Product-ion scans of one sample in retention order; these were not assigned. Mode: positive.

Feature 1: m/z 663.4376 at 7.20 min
<mz>104.107 128.957 136.932 148.012 154.082 165.107 184.073 184.103 187.113 194.113 209.036 209.079 237.921 249.044 272.121 320.116 323.139 325.002 380.251 414.331 420.727 445.173 457.336 458.742 467.311 481.367 482.350 483.329 561.302 602.348 604.320 621.346 646.448 660.346 660.404 661.427</mz>
<ab>6 5 7 7 8 5 100 8 6 6 6 5 6 7 7 7 9 7 6 5 6 6 5 5 6 6 5 6 6 9 7 7 5 6 7 7</ab>

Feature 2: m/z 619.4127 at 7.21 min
<mz>107.046 118.974 125.090 140.075 141.125 168.103 179.101 184.073 196.090 258.097 289.148 315.189 334.022 371.159 372.214 381.230 400.859 412.881 415.283 430.214 445.257 463.297 465.771 475.273 481.118 485.475 485.782 492.720 510.378 537.286 541.291 555.269 561.448 572.365 588.301 616.399</mz>
<ab>7 7 8 9 8 11 11 100 17 9 9 9 8 9 8 8 9 8 8 10 8 8 10 7 9 8 8 12 9 8 8 8 8 8 8 9</ab>

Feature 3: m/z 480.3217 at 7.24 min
<mz>104.109 111.115 123.114 136.929 145.098 157.099 169.128 173.130 180.954 184.072 214.923 216.923 219.136 249.119 254.094 296.932 308.332 309.331 310.335 311.353 318.956 334.207 345.245 347.096 365.190 381.190 417.186 421.269 437.230 438.308 439.351 440.318 472.383 477.322 478.279 478.332</mz>
<ab>30 18 16 20 17 18 26 18 18 29 16 21 16 19 17 18 100 56 30 18 17 21 18 17 21 25 17 18 18 18 17 17 18 18 19 17</ab>

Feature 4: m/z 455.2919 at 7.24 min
<mz>95.085 107.050 131.085 137.131 145.097 151.073 155.064 157.095 159.017 163.014 166.065 172.954 177.125 183.118 184.078 197.983 202.101 207.120 211.170 213.015 215.136 221.129 224.069 227.135 257.059 267.169 269.150 275.086 275.126 337.205 363.257 364.297 365.227 391.088 395.330 399.457</mz>
<ab>66 72 58 69 61 62 68 58 66 89 64 54 58 100 84 54 61 84 62 66 69 66 59 56 56 72 62 59 77 60 56 60 58 67 70 59</ab>

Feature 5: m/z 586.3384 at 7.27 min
<mz>157.058 158.959 180.064 184.075 185.080 203.022 209.090 225.985 228.184 275.195 279.228 281.177 297.060 307.160 308.162 314.077 319.230 325.091 333.215 338.218 359.727 375.292 383.284 391.242 391.340 405.249 431.854 436.773 465.230 470.801 475.208 502.357 507.361 526.313 548.368 584.282</mz>
<ab>12 11 13 100 10 13 9 10 9 10 8 10 10 11 9 9 9 11 9 10 10 9 9 9 10 9 12 10 10 13 10 13 11 9 9 12</ab>

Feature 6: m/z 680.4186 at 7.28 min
<mz>104.104 111.080 142.088 153.093 154.087 156.087 172.868 176.908 184.073 185.076 198.076 216.841 225.155 233.080 236.918 239.123 270.983 279.205 299.211 300.276 305.221 315.073 342.318 395.941 466.752 471.342 483.238 497.379 500.352 504.340 520.309 538.284 591.443 629.938 644.385 678.440</mz>
<ab>7 7 8 7 8 6 7 6 100 12 7 6 7 7 7 7 7 7 8 7 8 9 8 7 7 7 6 13 8 6 7 7 6 7 6 7</ab>

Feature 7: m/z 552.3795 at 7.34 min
<mz>98.986 107.050 125.003 132.064 146.105 151.078 156.067 156.139 157.133 173.012 184.072 185.076 191.072 208.932 220.928 223.084 223.151 225.038 227.205 237.105 251.127 288.932 311.170 341.145 350.889 369.339 380.216 417.130 442.791 450.302 460.320 467.336 470.245 482.271 483.308 492.375</mz>
<ab>10 9 10 7 8 10 10 17 7 11 100 8 11 9 9 8 9 8 8 10 9 10 10 10 9 9 8 7 8 10 8 7 7 9 7 8</ab>

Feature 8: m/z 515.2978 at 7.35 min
<mz>143.066 146.067 165.069 184.076 201.158 207.064 220.133 235.097 236.116 239.144 253.052 277.015 278.989 289.115 307.091 314.896 318.789 321.207 334.871 335.888 340.999 359.229 362.079 374.168 387.152 389.144 398.901 422.820 427.255 440.312 445.400 455.249 455.317 473.358 481.306 513.303</mz>
<ab>83 74 75 56 57 45 96 58 57 65 65 100 71 71 51 69 79 99 62 58 47 70 60 74 75 48 51 49 55 49 65 60 61 75 48 51</ab>

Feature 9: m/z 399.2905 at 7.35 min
<mz>104.109 123.115 133.100 135.117 136.926 144.989 147.110 159.113 164.081 171.122 181.113 183.116 184.072 185.128 195.085 199.021 211.156 217.105 227.181 228.142 230.079 253.169 254.132 269.151 285.196 289.125 296.289 300.190 303.135 307.112 332.286 356.241 358.396 362.037 363.224 366.996</mz>
<ab>100 48 41 52 45 45 37 49 43 43 55 57 48 44 44 50 47 57 47 50 54 47 40 54 53 38 44 65 41 61 48 54 43 50 49 54</ab>

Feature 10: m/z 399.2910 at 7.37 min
<mz>104.103 109.100 125.007 159.115 164.931 167.000 177.096 184.066 185.011 189.097 193.061 203.019 203.167 206.900 209.050 211.066 217.104 221.188 223.964 240.065 240.093 253.042 254.221 255.050 261.137 266.841 267.004 279.321 281.230 287.209 293.155 298.059 314.278 343.214 379.250 381.303</mz>
<ab>48 46 69 56 35 40 35 39 51 34 34 50 27 34 35 45 100 40 49 43 30 60 35 55 58 34 33 33 28 42 58 48 31 28 33 39</ab>

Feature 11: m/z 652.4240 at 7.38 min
<mz>107.969 127.074 138.923 139.113 158.964 164.111 180.136 184.073 185.072 192.133 200.095 216.157 228.125 234.166 267.267 270.164 273.136 288.928 339.287 341.311 354.304 366.203 378.100 378.909 393.284 413.233 460.290 467.374 468.371 474.358 508.217 552.290 572.279 581.812 584.364 650.451</mz>
<ab>10 9 9 10 8 10 9 100 9 10 11 20 9 10 11 9 9 8 12 9 9 8 9 8 8 8 8 25 20 9 8 8 11 8 12 13</ab>

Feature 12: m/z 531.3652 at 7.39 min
<mz>104.105 133.091 171.112 173.987 175.107 194.929 195.004 205.049 216.080 223.212 238.108 254.113 260.151 261.034 265.092 280.160 280.193 299.152 317.142 326.302 363.110 398.272 403.173 411.289 415.303 433.269 443.298 445.257 453.293 461.261 461.295 469.313 473.303 474.310 489.289 529.331</mz>
<ab>52 41 40 54 47 47 44 47 48 41 40 42 46 47 56 47 59 56 43 55 52 42 49 43 49 52 50 56 43 47 51 56 100 46 99 93</ab>

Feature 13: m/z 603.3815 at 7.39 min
<mz>147.114 162.091 165.059 176.993 184.071 185.078 187.145 195.096 226.941 243.944 247.250 279.244 288.919 297.032 305.137 322.287 382.069 386.211 387.194 395.342 397.720 415.294 437.334 442.322 443.293 445.261 468.326 491.377 493.417 514.143 517.266 532.375 545.844 546.291 584.315 601.040</mz>
<ab>61 59 70 51 73 100 50 80 48 49 48 59 48 66 68 54 52 50 54 62 49 53 49 47 61 55 60 52 47 47 50 46 50 49 49 59</ab>

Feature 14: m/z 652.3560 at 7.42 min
<mz>99.079 104.105 109.065 120.970 127.076 138.141 159.084 184.072 186.074 198.079 201.109 212.058 214.101 216.164 243.934 254.106 257.055 263.286 267.270 281.066 339.291 341.302 342.307 352.160 421.270 423.310 435.280 467.370 468.382 469.382 471.690 539.400 556.196 585.272 590.353 650.427</mz>
<ab>6 6 7 7 6 5 5 62 6 7 10 6 6 12 5 7 6 7 12 6 5 13 8 6 6 6 6 100 42 7 5 12 6 6 6 8</ab>

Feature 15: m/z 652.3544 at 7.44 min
<mz>95.090 127.072 135.076 184.071 201.110 203.095 213.035 214.106 216.163 226.954 240.884 242.131 248.157 272.920 282.093 285.244 320.234 341.299 354.315 379.314 394.292 410.080 412.227 421.279 438.297 464.364 467.369 468.369 469.377 471.070 482.258 500.384 535.420 579.822 649.366 649.401</mz>
<ab>7 12 7 85 15 8 6 9 7 6 9 7 7 6 7 7 6 9 6 6 7 6 6 7 6 7 100 34 12 9 8 7 6 6 6 9</ab>

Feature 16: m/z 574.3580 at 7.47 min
<mz>98.034 104.106 123.116 146.978 156.146 163.149 195.012 207.999 209.104 211.100 213.161 218.041 253.186 288.921 293.128 300.236 319.100 359.220 369.336 370.345 372.869 377.201 378.118 416.251 421.125 471.277 472.304 489.291 491.288 499.522 511.257 515.310 516.309 517.314 547.313 571.227</mz>
<ab>19 100 16 39 19 17 21 40 20 17 15 19 18 20 16 15 16 15 27 16 15 17 16 17 19 21 15 45 16 18 18 96 21 18 17 18</ab>

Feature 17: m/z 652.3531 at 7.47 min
<mz>95.085 100.117 127.075 132.059 135.114 139.148 181.082 184.073 201.112 214.102 223.026 226.949 233.143 235.034 337.690 341.298 354.305 426.233 426.706 436.283 467.369 467.511 468.367 469.377 470.396 488.402 492.051 501.481 515.283 516.278 532.727 545.243 587.401 649.438 650.383 650.451</mz>
<ab>5 6 6 7 6 7 5 100 13 10 5 7 6 7 7 5 6 5 7 6 51 7 22 8 5 6 6 7 6 6 6 5 5 10 5 7</ab>

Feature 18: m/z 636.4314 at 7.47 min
<mz>97.098 98.986 104.108 124.998 133.086 135.079 167.914 182.144 183.161 184.073 185.075 226.948 227.132 265.246 269.121 300.298 335.084 341.301 453.321 457.312 459.236 460.335 461.215 477.217 487.260 492.378 499.335 500.301 534.304 540.395 543.135 549.233 571.259 581.232 621.427 634.434</mz>
<ab>4 4 4 4 4 4 4 4 4 100 8 7 4 4 4 4 5 8 4 4 4 5 7 4 5 4 5 5 4 4 4 4 5 4 4 11</ab>

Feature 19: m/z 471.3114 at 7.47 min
<mz>115.071 125.002 154.994 156.084 166.062 169.055 184.086 189.047 200.955 207.131 217.075 217.110 240.098 243.074 264.278 269.140 270.215 280.109 315.113 317.109 327.171 342.240 348.086 352.283 380.257 381.127 395.167 403.207 426.349 434.989 448.195 455.310 464.357 468.768 469.320 469.406</mz>
<ab>19 21 23 31 19 23 27 27 25 19 22 18 18 18 23 23 18 20 20 19 19 25 19 29 18 27 18 18 25 18 20 31 20 23 100 18</ab>

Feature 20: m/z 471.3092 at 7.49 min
<mz>80.975 121.098 131.081 133.100 141.094 158.964 159.115 161.094 161.132 178.936 197.120 206.148 210.151 211.031 213.045 216.142 251.017 257.219 276.061 281.221 305.040 326.180 341.212 349.206 353.137 365.122 371.290 372.211 393.711 398.297 413.068 423.299 429.269 460.324 468.960 469.324</mz>
<ab>33 35 26 50 33 35 38 31 36 37 33 37 33 33 31 28 33 35 41 43 36 39 28 29 27 40 28 31 29 28 41 31 30 48 29 100</ab>

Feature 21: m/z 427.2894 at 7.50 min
<mz>105.070 119.081 123.117 131.083 139.111 151.074 159.130 163.144 165.120 169.108 173.099 175.116 177.160 184.076 185.090 189.029 198.130 216.188 220.931 239.123 239.147 256.141 264.179 270.189 271.195 271.213 301.259 302.151 313.224 341.190 367.293 375.262 410.128 411.286 416.107 425.298</mz>
<ab>84 92 73 72 83 85 87 69 77 84 89 77 95 76 72 96 87 71 96 89 72 80 72 84 71 73 85 77 69 92 85 72 76 75 79 100</ab>

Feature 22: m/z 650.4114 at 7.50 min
<mz>140.962 143.066 149.091 176.988 179.053 184.073 185.075 200.994 201.107 205.084 208.127 214.104 214.151 216.147 226.951 227.199 243.938 262.929 279.138 292.230 299.070 341.312 343.019 347.271 351.053 365.115 428.218 446.354 467.378 470.390 489.399 518.304 532.376 586.339 636.327 648.426</mz>
<ab>11 10 9 10 9 100 19 9 10 8 9 9 8 9 9 11 9 9 10 10 10 10 11 11 11 13 9 9 15 9 13 9 11 10 10 17</ab>

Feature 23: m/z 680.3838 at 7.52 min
<mz>107.046 125.001 125.095 155.014 177.112 184.071 185.074 211.132 222.118 226.960 227.121 228.126 240.136 264.952 278.141 283.192 298.165 341.302 342.300 354.367 440.252 443.243 444.245 477.388 478.394 479.401 493.389 494.389 495.406 496.408 497.414 541.348 552.467 664.340 678.386 678.470</mz>
<ab>8 7 14 7 7 100 9 13 8 8 12 12 11 7 7 7 7 26 7 7 7 8 10 45 27 10 24 9 16 12 12 7 10 7 11 17</ab>

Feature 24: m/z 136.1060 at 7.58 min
<mz>104.045 106.066 118.066 119.068 120.078 121.088 122.094 134.093</mz>
<ab>11 28 13 12 37 100 23 13</ab>

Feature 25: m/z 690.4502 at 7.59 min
<mz>124.074 137.100 142.084 149.098 154.083 155.087 158.967 178.096 184.074 185.078 226.947 243.066 278.238 291.077 297.033 309.677 319.145 338.336 368.106 376.925 392.192 421.258 428.729 436.299 437.306 465.325 480.394 492.406 505.357 508.400 510.409 528.415 545.483 549.470 568.473 688.402</mz>
<ab>21 17 20 17 65 16 17 18 53 22 20 18 16 21 17 25 16 23 19 16 20 17 16 19 19 19 16 47 17 22 100 19 18 24 18 34</ab>

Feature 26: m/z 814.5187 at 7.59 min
<mz>107.962 109.105 157.058 184.074 185.074 186.071 216.926 254.856 269.187 278.252 281.127 293.142 294.930 299.211 317.217 341.301 350.013 374.029 374.298 378.143 384.216 399.163 441.904 445.140 451.304 455.266 483.364 618.833 631.407 706.810 770.496 799.555 810.427 811.507 812.426 812.507</mz>
<ab>15 17 15 100 14 14 14 15 13 16 13 16 14 14 13 14 16 17 18 14 17 18 19 14 14 14 17 13 14 18 15 14 13 24 18 28</ab>

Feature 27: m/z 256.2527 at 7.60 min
<mz>86.065 88.078 91.048 95.086 96.075 97.065 97.104 101.084 102.091 103.095 109.101 114.127 116.106 123.112 125.091 130.123 131.058 133.958 135.156 142.122 142.154 144.135 156.097 158.152 159.158 165.164 172.162 200.208 213.237 214.213 221.088 227.100 237.111 239.255 253.108</mz>
<ab>12 7 8 20 6 21 10 9 100 4 11 10 31 8 4 20 6 11 3 6 8 10 9 23 8 11 7 11 6 13 8 10 10 5 5</ab>

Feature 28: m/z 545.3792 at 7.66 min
<mz>104.107 107.970 158.964 163.116 240.923 249.002 256.045 262.251 266.103 267.147 288.915 304.987 314.267 333.201 355.331 363.082 383.335 402.829 428.865 441.218 461.246 471.345 473.268 476.310 481.244 483.250 483.355 486.251 487.282 488.303 489.747 507.388 510.351 514.229 529.404 541.617</mz>
<ab>81 62 73 100 95 58 71 62 73 60 58 82 64 59 66 77 60 78 66 86 63 63 70 59 71 82 59 64 62 66 88 62 64 66 63 59</ab>

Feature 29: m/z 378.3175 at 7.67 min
<mz>95.084 95.098 98.102 98.980 107.047 123.078 123.116 128.058 137.131 149.024 149.126 151.146 155.088 157.100 158.102 159.116 160.117 161.129 163.971 165.163 171.122 173.126 183.112 197.133 199.149 207.028 211.146 213.163 215.144 225.177 239.180 252.177 286.123 290.014 358.281 365.071</mz>
<ab>40 16 16 13 15 20 22 15 29 13 15 17 15 100 18 64 12 24 15 18 28 14 18 15 21 17 22 22 17 15 17 14 15 13 13 14</ab>

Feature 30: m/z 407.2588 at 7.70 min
<mz>116.059 121.099 123.052 125.136 127.056 135.114 145.098 149.039 157.087 171.108 183.024 184.075 186.921 201.039 202.160 211.143 215.182 221.111 229.146 245.232 249.184 253.069 261.262 274.930 281.169 290.682 295.143 296.159 296.226 317.240 329.125 343.331 351.184 353.244 373.312 405.276</mz>
<ab>68 70 85 58 63 62 68 77 58 63 60 64 58 64 57 83 57 65 55 54 88 64 73 61 87 100 68 60 71 57 52 60 62 54 58 54</ab>

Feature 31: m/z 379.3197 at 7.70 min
<mz>95.090 111.117 136.931 155.086 157.099 157.124 159.114 160.120 161.061 163.968 166.026 169.089 171.119 195.115 195.198 198.154 205.125 207.137 209.130 212.151 228.150 235.128 252.193 265.211 280.249 282.228 282.954 292.109 293.175 309.252 311.187 321.095 322.205 329.190 331.150 354.026</mz>
<ab>11 16 15 15 100 11 37 13 13 9 15 11 15 7 13 16 12 13 12 10 8 17 9 10 11 9 9 13 13 9 13 9 11 7 9 8</ab>

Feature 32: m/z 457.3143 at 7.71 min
<mz>107.968 109.106 120.968 137.101 149.056 153.127 173.140 177.027 184.067 184.921 185.097 197.133 218.161 224.199 237.036 241.194 253.161 253.193 255.049 257.196 258.084 265.143 293.028 296.126 307.173 311.043 313.212 319.261 324.889 331.215 367.135 378.316 391.202 423.174 454.377 455.310</mz>
<ab>87 84 78 64 71 85 59 70 67 64 96 85 78 99 59 61 68 62 72 65 62 64 70 81 61 81 70 72 61 100 81 59 70 59 67 78</ab>

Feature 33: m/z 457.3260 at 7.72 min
<mz>97.102 125.094 133.063 153.058 163.147 175.084 179.072 195.060 198.135 205.106 209.125 211.147 220.086 221.156 225.089 229.219 237.059 241.913 248.043 287.229 295.206 301.187 308.914 313.203 315.214 324.661 331.214 385.297 390.180 399.242 402.322 409.306 422.034 455.236 455.314 455.349</mz>
<ab>40 32 30 34 29 40 40 37 37 29 30 44 48 33 37 29 29 35 32 38 42 38 41 46 38 55 100 33 36 32 30 31 31 29 35 29</ab>

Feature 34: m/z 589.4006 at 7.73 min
<mz>107.085 155.069 167.044 170.046 170.082 172.097 184.075 237.102 264.156 272.127 289.087 292.852 295.245 310.115 319.119 321.142 335.264 348.065 349.228 360.255 389.072 397.868 409.342 416.135 420.372 425.340 464.355 469.378 482.371 495.232 501.390 541.266 543.268 544.261 545.399 571.304</mz>
<ab>100 65 76 65 87 76 69 69 78 74 66 72 59 60 82 60 69 84 84 66 59 93 57 69 96 81 62 69 81 60 68 60 59 82 76 72</ab>

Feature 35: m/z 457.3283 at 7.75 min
<mz>97.102 121.102 133.059 141.054 147.117 149.094 149.135 166.070 169.103 169.123 171.026 173.129 175.110 177.998 211.029 217.161 254.901 259.176 262.132 275.041 280.190 302.248 311.234 313.207 314.211 321.242 331.214 335.180 339.303 346.700 350.237 369.241 387.265 393.142 440.330 441.327</mz>
<ab>45 45 40 41 47 50 60 53 49 43 41 47 49 54 48 58 51 48 45 45 49 53 41 100 47 59 48 48 41 61 48 42 55 42 52 56</ab>

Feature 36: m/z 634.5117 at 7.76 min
<mz>158.968 184.082 200.952 231.046 236.193 294.934 304.261 304.324 305.263 305.927 333.212 341.179 341.318 351.161 351.206 352.154 352.243 352.292 353.107 353.267 354.269 355.267 356.292 362.935 420.295 448.771 464.253 491.365 505.297 532.799 535.383 564.333 598.366 617.357 622.915 631.392</mz>
<ab>4 3 3 3 3 3 27 4 8 3 3 3 3 3 3 3 3 3 3 100 17 5 3 3 4 5 3 3 4 3 3 3 3 5 4 3</ab>

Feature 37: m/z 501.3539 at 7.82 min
<mz>109.100 110.058 129.051 150.066 151.073 163.111 186.139 204.149 219.006 226.948 231.018 265.211 273.178 285.871 320.721 330.152 342.322 361.045 378.250 396.170 397.153 407.697 411.091 439.320 441.225 445.271 449.229 453.296 461.297 475.220 477.218 483.293 491.315 493.103 499.274 499.327</mz>
<ab>69 62 86 58 65 82 62 55 68 72 75 85 97 68 75 74 65 82 100 75 57 55 55 68 57 66 57 63 74 57 94 62 60 66 68 69</ab>

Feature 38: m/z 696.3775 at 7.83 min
<mz>104.990 125.060 143.069 146.974 148.010 151.151 161.056 162.976 167.059 184.072 185.074 199.093 221.080 257.100 288.921 295.227 317.110 351.130 353.701 354.933 395.322 414.333 442.351 449.301 463.792 483.368 492.220 511.396 512.396 567.353 569.430 573.441 596.418 598.408 694.455 694.576</mz>
<ab>13 16 15 15 27 15 14 13 14 43 15 21 13 13 15 13 14 14 14 14 14 16 15 15 14 14 14 100 48 19 14 13 13 17 28 18</ab>

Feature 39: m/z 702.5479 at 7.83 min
<mz>148.013 168.076 179.069 184.071 188.066 193.127 221.016 223.910 226.947 289.144 301.210 302.249 304.259 305.261 306.278 320.279 325.094 367.120 369.332 370.982 413.256 421.294 425.294 435.218 439.313 475.341 478.318 479.281 517.406 557.441 582.277 585.317 639.402 641.372 645.328 676.402</mz>
<ab>5 6 6 20 5 5 5 6 9 6 6 7 100 28 6 5 5 6 6 6 5 11 5 5 9 6 5 6 6 5 7 6 5 5 5 5</ab>

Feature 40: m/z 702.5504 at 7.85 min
<mz>134.101 184.075 198.151 262.247 265.176 278.135 301.228 304.261 305.170 305.269 306.265 314.066 336.657 350.903 357.070 361.158 362.237 371.181 383.346 398.081 409.217 423.285 424.342 439.309 450.348 451.282 517.415 538.282 578.475 600.206 632.421 642.372 643.379 671.406 700.342 700.457</mz>
<ab>10 15 13 9 10 14 11 100 12 9 15 12 14 11 9 10 11 10 10 10 10 10 12 10 12 12 12 11 12 12 13 9 11 12 10 16</ab>

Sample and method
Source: Acropora yongei
Acquired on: maXis
Sample: material: coral tissue extract; extract: 70% methanol; method: C18 UPLC, positive ESI, maXis Q-TOF
Title: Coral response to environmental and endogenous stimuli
